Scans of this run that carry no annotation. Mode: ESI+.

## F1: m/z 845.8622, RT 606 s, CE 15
110.070 453
110.074 614
129.103 999
130.051 406
682.010 335
748.870 344
775.041 332
802.676 502
802.916 347
802.973 470
814.110 497
820.475 372
826.045 492
832.849 738
843.265 561
843.507 376
844.357 335
845.863 782

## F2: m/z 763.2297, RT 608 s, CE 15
110.072 414
120.079 401
129.102 999
130.051 303
647.508 313
679.739 386
705.808 328
716.007 301
732.331 344
739.387 337
739.483 313
740.184 433
751.384 567
752.982 360
754.981 384
757.402 422
760.397 369
760.472 313

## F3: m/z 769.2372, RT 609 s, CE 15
110.072 999
129.102 920
130.051 435
231.118 335
237.135 270
324.148 359
443.763 261
690.879 362
700.495 337
713.728 260
744.624 366
747.918 436
757.702 261
759.005 409
761.257 272
762.004 278
765.159 326
767.702 320

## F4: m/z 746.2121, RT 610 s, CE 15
104.054 423
110.071 787
129.104 739
136.075 699
136.079 407
169.134 445
226.118 450
628.948 466
644.346 545
681.709 406
686.164 659
686.193 822
686.359 406
686.381 479
686.573 866
720.798 802
735.383 999
743.118 390

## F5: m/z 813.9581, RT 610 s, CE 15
129.103 999
226.120 558
644.847 492
645.355 579
683.357 529
684.645 701
764.666 825
770.715 511
772.663 595
776.370 709
778.209 804
786.426 848
787.587 551
803.040 580
807.256 562
807.418 577
809.422 632
809.634 819

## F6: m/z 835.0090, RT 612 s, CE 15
110.072 999
129.102 751
169.136 362
619.479 356
756.127 400
766.008 448
784.417 378
786.195 480
787.599 420
803.892 487
813.750 533
820.973 386
821.059 410
821.179 577
821.272 556
828.056 482
833.175 551
833.289 485

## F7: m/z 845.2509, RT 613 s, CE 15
110.070 479
129.102 999
436.857 651
651.029 361
670.309 384
771.142 725
788.832 459
790.655 464
794.143 493
794.759 476
795.529 379
796.142 456
810.023 369
834.258 620
839.961 369
842.573 389
842.928 384
843.030 559

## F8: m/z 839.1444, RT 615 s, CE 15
110.072 999
129.101 503
626.900 580
789.337 549
801.105 910
815.009 418
820.065 473
821.648 465
822.027 622
822.500 439
832.521 421
832.788 612
833.089 586
833.813 803
835.344 619
835.625 680
836.529 680
837.063 424

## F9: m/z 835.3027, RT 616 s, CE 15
110.072 999
129.102 413
715.907 250
746.395 272
765.484 250
779.976 278
811.806 290
814.301 603
817.812 269
821.530 278
826.392 787
826.444 345
828.604 332
831.911 355
832.078 369
832.467 323
833.309 419
833.523 406

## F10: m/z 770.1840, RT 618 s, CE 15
110.071 999
112.962 289
118.902 293
129.104 850
136.089 564
144.922 285
169.989 257
195.112 257
231.122 330
588.310 299
611.796 255
703.368 464
714.025 440
715.333 259
728.269 299
743.004 322
755.923 316
768.455 348

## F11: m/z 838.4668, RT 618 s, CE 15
110.072 788
129.103 999
155.083 539
267.105 469
544.026 443
762.723 567
800.129 525
818.213 415
820.094 451
822.982 543
825.543 443
826.270 839
829.801 860
834.377 799
834.699 675
836.202 469
836.298 433
836.942 912

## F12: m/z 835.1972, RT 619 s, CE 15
110.072 999
129.102 534
666.351 506
688.603 410
712.799 444
785.917 612
798.251 582
800.215 773
803.607 355
817.895 383
825.707 538
826.402 422
827.918 370
829.891 533
831.539 832
831.812 647
832.938 434
833.438 689

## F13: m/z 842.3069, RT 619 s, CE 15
110.071 751
129.102 546
665.601 716
711.247 526
753.980 505
805.861 701
810.287 570
820.595 540
826.835 554
827.338 894
827.429 765
833.182 596
833.881 762
835.729 701
837.957 999
839.806 523
840.283 637
840.635 639

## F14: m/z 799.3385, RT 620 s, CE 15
110.071 999
120.081 826
127.087 403
129.102 654
136.076 481
235.119 415
520.790 351
749.373 521
753.935 418
756.272 408
775.440 413
776.724 816
785.856 444
786.495 390
789.481 421
793.779 403
794.717 431
797.692 418

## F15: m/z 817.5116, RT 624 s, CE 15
110.072 639
120.081 999
129.103 618
136.076 521
761.845 220
769.687 228
782.521 305
789.168 540
790.403 425
791.134 340
791.294 231
798.450 266
799.465 301
804.915 257
807.010 280
808.935 231
809.089 214
815.786 295

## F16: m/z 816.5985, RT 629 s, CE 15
110.072 826
120.082 999
129.102 538
136.076 899
237.134 210
673.280 226
769.442 207
791.310 199
793.306 238
794.177 210
802.696 397
808.794 230
809.129 238
811.475 216
811.619 237
813.519 286
814.510 214
814.643 337

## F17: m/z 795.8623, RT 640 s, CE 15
110.071 572
120.082 999
129.102 698
132.080 206
136.077 722
141.104 165
159.092 307
226.119 370
231.100 227
515.249 174
654.860 176
665.322 179
672.133 219
717.377 200
759.625 220
778.067 195
789.411 178
792.945 204

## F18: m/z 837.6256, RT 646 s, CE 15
110.072 608
120.082 999
129.102 601
136.075 640
749.349 325
764.414 354
772.896 295
773.796 518
791.036 292
808.148 576
817.676 318
819.521 410
821.568 375
822.589 299
825.382 335
830.986 322
832.563 489
833.642 299

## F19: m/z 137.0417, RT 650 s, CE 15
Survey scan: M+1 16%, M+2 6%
128.159 999

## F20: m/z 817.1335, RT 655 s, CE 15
110.071 768
120.082 999
129.104 705
136.076 515
159.092 276
187.141 273
626.112 320
694.353 382
739.355 407
761.559 292
763.375 341
766.373 290
772.810 273
786.816 286
790.995 418
798.294 285
814.074 532
814.998 306

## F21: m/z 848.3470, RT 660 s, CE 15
100.123 670
106.079 443
108.950 817
110.072 531
120.082 511
125.009 571
125.154 389
129.103 384
129.954 599
135.065 999
141.074 692
141.960 356
161.096 345
181.228 652
267.264 718
274.181 398
277.749 662
792.481 629

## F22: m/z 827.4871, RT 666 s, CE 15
110.071 584
120.081 931
129.102 851
136.076 999
215.761 352
226.156 226
285.246 307
557.325 276
715.677 323
727.751 228
733.640 235
759.195 279
789.875 335
795.247 343
802.842 240
814.392 439
819.077 264
823.880 348

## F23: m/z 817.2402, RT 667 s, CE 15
110.070 574
120.080 695
129.102 528
136.076 999
159.092 372
414.186 270
738.225 312
751.723 254
758.516 249
761.347 251
771.296 314
776.766 268
781.741 406
784.467 398
790.306 406
808.722 730
809.310 321
813.276 343

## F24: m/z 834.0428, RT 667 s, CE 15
120.081 658
129.102 999
136.075 408
712.109 285
720.280 357
722.172 413
746.379 355
775.579 338
786.170 292
786.928 546
791.235 374
808.341 528
816.907 282
818.400 357
820.021 283
823.321 422
825.996 893
827.500 401

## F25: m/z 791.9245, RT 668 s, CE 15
110.071 684
119.049 430
120.082 999
129.104 373
136.072 316
136.077 824
306.305 318
567.118 268
698.563 305
739.055 298
750.432 325
765.215 431
770.557 265
774.186 518
781.148 260
784.565 354
787.201 338
789.310 517

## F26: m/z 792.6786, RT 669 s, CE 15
110.072 317
110.139 347
120.080 279
129.102 342
136.078 263
138.092 343
151.929 292
152.818 431
155.809 453
159.934 259
170.986 999
181.088 369
198.769 410
205.818 666
302.231 406
307.052 539
468.294 272
788.809 337

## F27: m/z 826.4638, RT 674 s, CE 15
101.968 606
110.071 517
120.081 718
129.104 593
136.076 578
150.016 999
151.956 721
194.156 403
236.263 390
258.050 698
314.178 453
380.965 474
744.264 422
759.449 429
808.396 961
809.082 446
814.250 459
819.314 391

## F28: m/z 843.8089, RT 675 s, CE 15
110.071 764
120.082 817
129.102 824
136.076 999
159.092 490
729.503 466
731.010 477
740.678 597
753.974 679
761.643 556
764.686 666
769.201 455
775.081 474
798.630 469
805.652 518
823.110 482
825.843 611
832.605 499

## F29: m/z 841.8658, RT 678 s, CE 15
101.961 350
107.057 378
120.083 279
129.102 304
136.076 296
153.911 306
165.828 877
170.212 226
195.988 287
208.785 296
280.828 429
337.871 999
763.695 305
810.569 231
819.922 452
834.227 252
838.555 233
838.733 220

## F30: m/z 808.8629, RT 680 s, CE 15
110.072 724
120.081 999
129.104 603
136.074 961
159.092 569
184.075 703
657.323 614
699.393 406
711.359 517
715.642 800
717.004 639
739.977 718
763.103 488
764.559 606
784.515 416
790.517 589
794.047 563
802.416 635

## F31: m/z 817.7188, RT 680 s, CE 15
110.069 338
120.081 594
129.102 605
136.076 429
159.096 318
183.957 999
672.351 418
755.247 343
759.437 391
765.399 255
768.689 280
796.413 431
799.090 380
800.114 264
801.013 291
808.550 264
813.600 275
814.640 352

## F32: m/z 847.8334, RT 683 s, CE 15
110.114 362
113.031 999
121.954 548
129.103 434
136.075 530
156.872 372
259.917 607
279.985 388
467.849 953
738.888 703
781.840 403
791.820 459
800.297 427
803.899 348
805.093 672
810.934 932
813.863 542
846.289 349

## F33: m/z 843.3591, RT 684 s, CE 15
110.073 477
136.077 589
616.102 408
658.456 461
731.760 487
739.874 484
748.916 613
749.568 480
759.783 401
765.858 512
782.044 645
801.953 576
805.095 515
807.006 528
808.105 790
808.636 999
824.672 667
835.167 443

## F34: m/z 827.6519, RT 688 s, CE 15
129.105 611
136.076 948
627.657 573
645.472 510
645.492 999
646.486 716
687.965 538
707.727 615
732.523 453
738.866 541
738.889 468
758.595 491
760.003 689
769.459 548
770.478 500
776.398 449
797.968 488
809.504 549

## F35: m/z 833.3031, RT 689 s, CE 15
122.110 999
136.074 290
136.079 382
184.073 488
670.207 278
710.839 309
713.395 311
766.422 302
770.915 647
774.330 439
778.431 386
787.199 275
803.647 273
811.560 338
813.227 451
817.681 427
823.846 391
831.628 454

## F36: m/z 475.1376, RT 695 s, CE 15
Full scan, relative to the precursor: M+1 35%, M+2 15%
104.979 131
105.995 49
110.881 47
110.922 120
111.927 56
125.841 83
130.885 61
131.833 68
132.830 151
137.176 47
150.187 70
166.047 85
192.084 69
193.238 70
209.877 48
420.322 107
442.335 83
475.139 999

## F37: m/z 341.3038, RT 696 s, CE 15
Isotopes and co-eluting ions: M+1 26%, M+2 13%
107.049 39
109.102 39
131.073 39
136.124 58
136.933 69
184.091 82
192.043 59
195.102 39
200.077 45
238.111 45
239.148 48
240.232 999
241.235 195
283.264 64
302.905 67
309.219 41
315.710 49
341.309 75

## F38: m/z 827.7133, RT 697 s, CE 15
129.102 301
184.074 235
425.157 267
426.157 277
589.714 219
645.479 999
645.495 226
646.487 759
720.353 331
769.468 221
769.481 430
775.110 297
778.914 221
786.538 602
796.829 387
798.817 253
815.655 313
824.645 231

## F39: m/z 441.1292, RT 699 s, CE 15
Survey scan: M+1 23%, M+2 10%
106.134 382
110.845 999
117.860 624
123.160 175
136.077 429
137.833 153
140.928 149
156.170 153
157.884 442
166.001 341
185.011 161
215.866 258
224.907 175
285.109 343
306.727 188
307.116 494
358.740 359
407.816 149

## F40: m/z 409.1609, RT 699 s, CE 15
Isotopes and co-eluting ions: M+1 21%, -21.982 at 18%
289.107 8
409.161 999

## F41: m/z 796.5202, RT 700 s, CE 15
104.056 172
169.135 161
184.073 390
200.949 213
409.161 943
410.163 280
410.173 181
489.256 215
507.141 213
558.966 159
636.346 147
737.443 573
737.455 654
738.447 306
739.444 417
764.874 179
781.330 252
796.522 999

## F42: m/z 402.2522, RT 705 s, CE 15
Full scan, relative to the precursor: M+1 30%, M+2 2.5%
120.084 346
172.102 898
181.102 293
186.105 400
285.730 257
313.134 362
333.175 281
342.098 285
343.158 245
344.176 446
346.194 587
372.206 710
372.213 239
373.206 757
387.231 446
388.233 999
388.245 759
389.237 629

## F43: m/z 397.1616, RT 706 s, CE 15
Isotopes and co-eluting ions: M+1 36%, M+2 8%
118.997 472
121.010 306
128.060 236
179.034 659
180.040 512
195.029 728
198.049 231
237.080 433
252.818 231
255.062 234
319.195 999
320.357 394
372.760 241
378.275 256
381.287 474
381.296 338
382.299 389
397.159 855

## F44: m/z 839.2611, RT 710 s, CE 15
104.055 467
120.081 616
172.112 616
184.071 819
184.076 878
217.136 697
233.166 856
234.173 506
336.948 467
414.210 480
645.638 564
713.874 473
722.587 474
769.944 979
789.657 467
805.753 999
825.465 811
826.111 467

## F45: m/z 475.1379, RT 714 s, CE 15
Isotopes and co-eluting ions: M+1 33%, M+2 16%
136.929 16
147.114 11
302.975 9
314.010 17
319.010 12
319.175 13
322.795 15
355.323 20
363.138 10
376.986 12
399.305 12
412.145 12
417.253 10
428.406 12
457.124 22
458.410 13
461.349 13
475.138 999

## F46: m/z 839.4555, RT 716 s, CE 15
110.144 279
120.081 999
129.102 567
170.094 332
184.072 391
217.140 403
226.159 276
273.136 304
301.128 480
422.758 304
580.868 539
629.358 302
780.565 317
781.556 525
825.470 296
826.941 293
828.415 282
829.087 410

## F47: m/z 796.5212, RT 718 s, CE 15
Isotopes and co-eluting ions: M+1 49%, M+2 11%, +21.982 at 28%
105.072 27
162.957 30
184.073 41
409.173 591
410.178 205
411.176 44
576.504 29
613.458 37
613.478 30
735.435 29
736.437 30
737.446 468
737.462 132
738.448 253
738.472 35
739.453 101
740.478 24
796.522 999

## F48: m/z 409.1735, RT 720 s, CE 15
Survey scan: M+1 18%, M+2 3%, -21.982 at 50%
181.913 7
217.959 6
257.021 8
275.271 6
379.163 5
409.174 999

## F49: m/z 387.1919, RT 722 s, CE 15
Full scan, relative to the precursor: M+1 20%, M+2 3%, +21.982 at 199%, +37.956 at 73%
132.049 226
135.027 226
138.965 226
149.025 285
175.016 999
179.033 668
195.030 279
209.044 418
211.059 354
212.118 226
230.870 238
260.809 273
267.210 302
275.063 523
275.148 250
289.190 238
302.184 261
331.126 535

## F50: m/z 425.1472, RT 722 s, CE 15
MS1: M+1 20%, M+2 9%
119.053 405
121.027 419
124.972 378
156.091 419
175.077 823
198.838 486
214.139 540
233.838 446
256.062 459
270.737 500
272.141 486
311.296 513
315.111 405
358.256 432
376.964 391
383.362 567
410.177 999
425.153 391

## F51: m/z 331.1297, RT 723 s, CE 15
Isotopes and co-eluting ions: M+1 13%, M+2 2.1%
156.084 51
159.120 45
164.950 47
166.930 86
179.144 66
182.927 77
194.959 999
195.957 100
195.964 156
196.960 129
211.101 42
212.969 159
217.120 83
243.044 57
243.102 48
264.149 43
274.914 48
293.182 60

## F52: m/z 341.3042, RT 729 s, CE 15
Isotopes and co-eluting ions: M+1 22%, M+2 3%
103.079 216
115.053 79
118.918 69
123.117 150
127.006 83
130.080 66
153.161 91
172.077 67
192.982 86
193.048 66
201.074 96
206.105 71
227.070 60
240.237 149
285.275 86
285.283 74
326.307 58
341.305 999

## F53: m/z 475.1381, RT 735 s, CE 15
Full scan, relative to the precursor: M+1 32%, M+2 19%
105.070 16
127.050 15
140.075 22
140.947 17
166.065 16
181.023 37
184.172 49
224.142 16
225.134 24
294.956 20
302.785 15
307.171 17
312.015 23
363.016 15
431.224 24
457.125 44
469.974 19
475.140 999

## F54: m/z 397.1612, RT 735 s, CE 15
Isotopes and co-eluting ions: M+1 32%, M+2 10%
118.999 370
119.085 112
121.014 116
179.033 999
180.032 94
180.036 117
181.029 77
195.029 626
196.031 134
197.043 137
213.040 116
219.070 67
233.751 87
255.065 93
256.064 96
319.193 73
319.202 70
397.162 338

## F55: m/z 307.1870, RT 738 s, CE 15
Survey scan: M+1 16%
102.092 999
118.998 626
135.064 462
157.064 403
159.121 403
173.101 522
181.089 537
207.117 701
207.164 924
223.285 597
224.008 522
226.079 999
234.189 879
260.160 432
264.120 447
275.155 432
281.129 403
291.239 507

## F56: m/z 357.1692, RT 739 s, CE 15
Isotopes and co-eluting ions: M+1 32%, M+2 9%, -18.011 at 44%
104.981 62
118.999 431
119.086 96
121.014 157
135.061 85
137.009 122
179.034 999
180.031 83
180.039 69
181.014 54
181.030 90
193.051 96
194.959 59
195.028 557
196.035 58
197.047 92
213.039 85
255.064 156

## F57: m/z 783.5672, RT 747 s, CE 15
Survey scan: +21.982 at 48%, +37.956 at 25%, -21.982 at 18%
125.001 85
184.074 999
185.076 59
599.497 27
645.475 21
645.487 30
723.480 21
783.566 105

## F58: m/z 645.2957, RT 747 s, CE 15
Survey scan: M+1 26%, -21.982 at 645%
142.088 30
261.127 50
268.973 22
286.990 612
465.233 999
466.233 173
466.246 74
547.352 97
548.353 29
645.292 237
645.304 114

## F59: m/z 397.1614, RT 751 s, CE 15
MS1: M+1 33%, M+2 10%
118.999 294
119.086 94
121.013 118
137.007 138
179.035 999
180.031 48
180.037 175
195.029 425
196.030 56
197.024 58
197.044 260
213.043 54
219.064 49
221.080 75
237.079 123
255.062 101
255.070 54
397.165 189

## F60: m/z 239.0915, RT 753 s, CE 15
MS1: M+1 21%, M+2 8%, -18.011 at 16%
104.985 490
119.001 527
131.088 488
137.097 527
138.890 654
153.003 999
156.083 581
156.899 545
159.059 618
168.072 490
169.100 890
192.988 618
195.025 597
195.032 947
197.024 923
197.030 911
212.106 509
224.085 745

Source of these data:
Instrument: Waters SYNAPT G2-S
